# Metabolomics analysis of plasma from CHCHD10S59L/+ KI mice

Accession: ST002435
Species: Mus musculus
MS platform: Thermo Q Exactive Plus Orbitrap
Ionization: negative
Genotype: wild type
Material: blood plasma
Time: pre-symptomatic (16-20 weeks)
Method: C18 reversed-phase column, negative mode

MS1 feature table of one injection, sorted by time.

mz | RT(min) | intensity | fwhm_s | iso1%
544.297 | 13.81 | 7.9e5 | 2 | -
555.318 | 13.81 | 1.0e6 | 6 | -
302.221 | 13.81 | 1.1e6 | 3 | -
277.218 | 13.82 | 8.3e5 | 3 | -
515.596 | 13.82 | 9.0e5 | 4 | -
514.977 | 13.83 | 7.8e5 | 5 | -
498.252 | 13.84 | 8.8e5 | 4 | -
568.350 | 13.85 | 6.4e5 | 3 | -
584.278 | 13.86 | 9.0e5 | 3 | -
681.298 | 13.86 | 7.2e5 | 3 | -
230.869 | 13.89 | 7.4e5 | 3 | -
100.932 | 13.89 | 5.2e5 | 5 | -
145.923 | 13.89 | 8.5e5 | 6 | -
132.942 | 13.90 | 3.2e5 | 1 | -
128.949 | 13.91 | 8.4e5 | 3 | -
128.697 | 13.91 | 3.4e5 | 8 | -
309.175 | 13.91 | 6.6e5 | 5 | -
515.805 | 13.92 | 5.0e5 | 4 | -
173.925 | 13.93 | 4.9e5 | 11 | -
253.217 | 13.94 | 1.0e6 | 2 | -
740.319 | 13.97 | 4.8e5 | 3 | -
186.113 | 13.97 | 2.6e5 | 3 | -
382.146 | 13.98 | 8.8e5 | 6 | -
557.334 | 13.98 | 7.5e5 | 6 | -
97.930 | 14.00 | 4.2e5 | 7 | -
331.123 | 14.00 | 2.9e5 | 2 | -
132.942 | 14.01 | 1.3e6 | 3 | -
89.023 | 14.01 | 1.1e6 | 12 | -
133.923 | 14.01 | 8.0e5 | 3 | -
224.129 | 14.01 | 4.1e5 | 3 | -
584.278 | 14.01 | 1.3e6 | 9 | -
353.201 | 14.01 | 5.9e5 | 5 | -
489.364 | 14.01 | 4.1e5 | 3 | -
514.982 | 14.01 | 3.9e5 | 3 | -
100.925 | 14.01 | 1.4e6 | 3 | -
645.248 | 14.01 | 8.0e5 | 8 | -
114.933 | 14.02 | 1.3e6 | 11 | -
61.987 | 14.02 | 5.2e5 | 6 | -
585.273 | 14.02 | 5.8e5 | 3 | -
571.290 | 14.02 | 5.2e5 | 25 | -
535.387 | 14.02 | 3.8e5 | 5 | -
712.232 | 14.03 | 1.2e6 | 8 | -
514.587 | 14.03 | 8.0e5 | 6 | -
457.373 | 14.03 | 5.3e5 | 10 | -
136.891 | 14.03 | 2.7e5 | 2 | -
118.926 | 14.05 | 5.7e5 | 2 | -
515.592 | 14.05 | 3.4e5 | 3 | -
118.932 | 14.05 | 2.5e5 | 3 | -
652.263 | 14.05 | 4.4e5 | 8 | -
349.275 | 14.06 | 7.7e5 | 3 | -
665.424 | 14.06 | 5.1e5 | 5 | -
571.342 | 14.06 | 3.6e5 | 3 | -
485.397 | 14.06 | 3.6e5 | 2 | -
628.264 | 14.06 | 2.4e5 | 3 | -
231.932 | 14.08 | 4.3e5 | 9 | -
215.010 | 14.08 | 2.3e5 | 2 | -
655.208 | 14.08 | 2.1e5 | 4 | -
187.941 | 14.08 | 2.1e5 | 6 | -
565.335 | 14.08 | 2.7e5 | 7 | -
640.231 | 14.08 | 2.6e5 | 4 | -
664.420 | 14.09 | 1.1e6 | 6 | -
118.926 | 14.09 | 4.8e5 | 1 | -
554.347 | 14.09 | 1.1e6 | 8 | -
542.338 | 14.09 | 2.7e5 | 5 | -
513.987 | 14.09 | 2.6e5 | 2 | -
132.867 | 14.09 | 2.2e5 | 4 | -
572.244 | 14.09 | 4.4e5 | 8 | -
621.401 | 14.09 | 2.0e5 | 2 | -
662.216 | 14.09 | 2.0e5 | 2 | -
100.932 | 14.10 | 8.5e5 | 1 | -
370.146 | 14.10 | 4.3e5 | 3 | -
654.204 | 14.10 | 3.9e5 | 8 | -
226.966 | 14.10 | 2.7e5 | 5 | -
736.521 | 14.10 | 2.6e5 | 7 | -
121.028 | 14.10 | 2.3e5 | 2 | -
304.914 | 14.10 | 1.8e5 | 5 | -
854.223 | 14.11 | 3.1e5 | 4 | -
241.217 | 14.11 | 2.2e5 | 2 | -
145.050 | 14.11 | 2.2e5 | 17 | -
588.331 | 14.11 | 2.1e5 | 5 | -
341.143 | 14.11 | 1.2e6 | 3 | 19
158.978 | 14.12 | 5.8e5 | 6 | -
780.219 | 14.12 | 4.6e5 | 7 | -
285.208 | 14.12 | 4.3e5 | 3 | -
592.362 | 14.12 | 4.0e5 | 6 | -
634.335 | 14.12 | 4.0e5 | 5 | 32
113.023 | 14.12 | 1.9e5 | 4 | -
786.235 | 14.12 | 6.2e5 | 7 | 44
378.919 | 14.13 | 5.8e5 | 5 | -
514.894 | 14.13 | 2.3e5 | 4 | -
90.932 | 14.13 | 2.2e5 | 7 | -
564.332 | 14.14 | 7.7e5 | 9 | -
313.239 | 14.14 | 3.5e5 | 3 | -
457.192 | 14.14 | 7.2e5 | 2 | 27
597.358 | 14.14 | 3.7e5 | 9 | -
299.223 | 14.14 | 3.2e5 | 3 | -
456.162 | 14.14 | 3.2e5 | 2 | -
727.461 | 14.14 | 2.0e5 | 6 | -
425.165 | 14.14 | 1.9e5 | 2 | -
525.179 | 14.14 | 3.5e5 | 2 | -
475.164 | 14.14 | 2.1e5 | 2 | -
655.475 | 14.15 | 9.6e5 | 1 | 33
864.508 | 14.15 | 8.4e5 | 2 | 56
531.196 | 14.15 | 5.2e5 | 2 | 24
677.456 | 14.15 | 5.1e5 | 2 | 43
745.444 | 14.15 | 2.4e5 | 1 | -
694.432 | 14.15 | 2.3e5 | 7 | -
599.184 | 14.15 | 2.3e5 | 2 | -
373.239 | 14.15 | 1.9e5 | 2 | -
631.475 | 14.16 | 1.2e6 | 2 | 48
283.244 | 14.16 | 2.2e5 | 2 | -
653.457 | 14.16 | 9.7e5 | 2 | 53
721.445 | 14.16 | 3.8e5 | 2 | 42
840.509 | 14.17 | 1.4e6 | 3 | 57
433.191 | 14.17 | 1.3e6 | 3 | 36
401.164 | 14.17 | 2.8e5 | 2 | -
569.167 | 14.17 | 2.2e5 | 3 | -
490.167 | 14.17 | 2.0e5 | 3 | -
826.598 | 14.17 | 1.9e5 | 3 | -
697.444 | 14.18 | 1.1e6 | 2 | 49
480.311 | 14.18 | 8.8e5 | 3 | 21
501.179 | 14.18 | 5.4e5 | 3 | 29
575.183 | 14.18 | 4.9e5 | 2 | -
765.431 | 14.18 | 4.9e5 | 2 | -
726.457 | 14.18 | 4.7e5 | 5 | -
271.228 | 14.18 | 4.3e5 | 18 | -
691.427 | 14.18 | 4.2e5 | 2 | 69
451.164 | 14.18 | 2.9e5 | 3 | -
798.567 | 14.18 | 2.3e5 | 3 | 40
759.415 | 14.18 | 2.1e5 | 2 | -
690.397 | 14.18 | 1.8e5 | 5 | -
507.196 | 14.18 | 1.2e6 | 3 | 28
349.239 | 14.18 | 7.6e5 | 2 | 30
457.166 | 14.18 | 2.8e5 | 5 | -
361.192 | 14.18 | 2.2e5 | 2 | -
339.210 | 14.18 | 2.2e5 | 2 | -
299.260 | 14.19 | 4.5e5 | 4 | -
419.317 | 14.19 | 4.3e5 | 4 | 26
673.444 | 14.19 | 6.0e5 | 3 | 48
667.427 | 14.19 | 3.7e5 | 2 | 40
704.416 | 14.19 | 2.1e5 | 8 | -
735.415 | 14.19 | 2.1e5 | 2 | -
605.456 | 14.20 | 7.4e5 | 2 | 46
583.475 | 14.20 | 3.6e5 | 2 | 35
741.432 | 14.20 | 2.6e5 | 3 | -
433.167 | 14.20 | 2.1e5 | 3 | -
117.918 | 14.21 | 1.2e6 | 5 | -
325.239 | 14.21 | 9.6e5 | 2 | 18
581.456 | 14.21 | 6.6e5 | 2 | 45
559.474 | 14.21 | 6.6e5 | 2 | 40
649.444 | 14.21 | 6.1e5 | 2 | 48
816.508 | 14.21 | 4.8e5 | 3 | 52
642.397 | 14.21 | 4.3e5 | 2 | 45
377.164 | 14.21 | 3.5e5 | 3 | -
477.179 | 14.21 | 7.5e5 | 5 | -
118.926 | 14.21 | 4.0e5 | 2 | -
483.196 | 14.22 | 1.1e6 | 4 | -
711.414 | 14.22 | 2.6e5 | 3 | 61
658.392 | 14.22 | 2.3e5 | 2 | 50
643.426 | 14.22 | 4.2e5 | 3 | 55
717.432 | 14.22 | 3.2e5 | 3 | 46
551.183 | 14.23 | 5.1e5 | 5 | 28
545.167 | 14.23 | 4.2e5 | 5 | -
619.171 | 14.23 | 3.0e5 | 3 | -
466.167 | 14.23 | 2.5e5 | 6 | -
187.097 | 14.23 | 2.5e5 | 19 | -
484.200 | 14.23 | 2.4e5 | 4 | -
461.202 | 14.23 | 2.0e5 | 3 | -
393.214 | 14.23 | 1.8e5 | 5 | -
511.412 | 14.24 | 1.4e6 | 2 | 31
613.154 | 14.25 | 2.8e5 | 5 | -
354.302 | 14.25 | 2.2e5 | 2 | -
117.918 | 14.26 | 1.3e6 | 2 | -
526.352 | 14.27 | 3.8e5 | 9 | -
408.162 | 14.27 | 3.0e5 | 5 | 25
634.335 | 14.27 | 2.9e5 | 8 | -
429.302 | 14.27 | 2.8e5 | 2 | 24
433.333 | 14.28 | 8.7e5 | 3 | 28
491.324 | 14.30 | 3.5e5 | 3 | 29
267.233 | 14.30 | 1.9e5 | 3 | -
327.255 | 14.30 | 2.0e5 | 3 | 22
582.882 | 14.31 | 4.0e5 | 8 | -
802.562 | 14.31 | 1.9e5 | 11 | -
656.886 | 14.31 | 1.8e5 | 9 | -
118.926 | 14.31 | 4.1e5 | 68 | -
540.302 | 14.31 | 2.4e5 | 6 | -
650.869 | 14.32 | 2.4e5 | 7 | -
440.890 | 14.32 | 2.3e5 | 8 | -
698.427 | 14.32 | 2.6e5 | 5 | 43
508.877 | 14.32 | 1.9e5 | 5 | -
608.319 | 14.33 | 4.9e5 | 10 | -
552.368 | 14.33 | 3.3e5 | 8 | 28
304.914 | 14.33 | 3.0e5 | 12 | -
362.941 | 14.33 | 2.9e5 | 10 | -
637.392 | 14.33 | 2.9e5 | 6 | -
396.892 | 14.33 | 2.4e5 | 9 | -
294.954 | 14.33 | 2.3e5 | 11 | -
515.269 | 14.33 | 5.9e5 | 9 | -
847.548 | 14.33 | 3.0e5 | 5 | 61
487.238 | 14.33 | 2.6e5 | 11 | 36
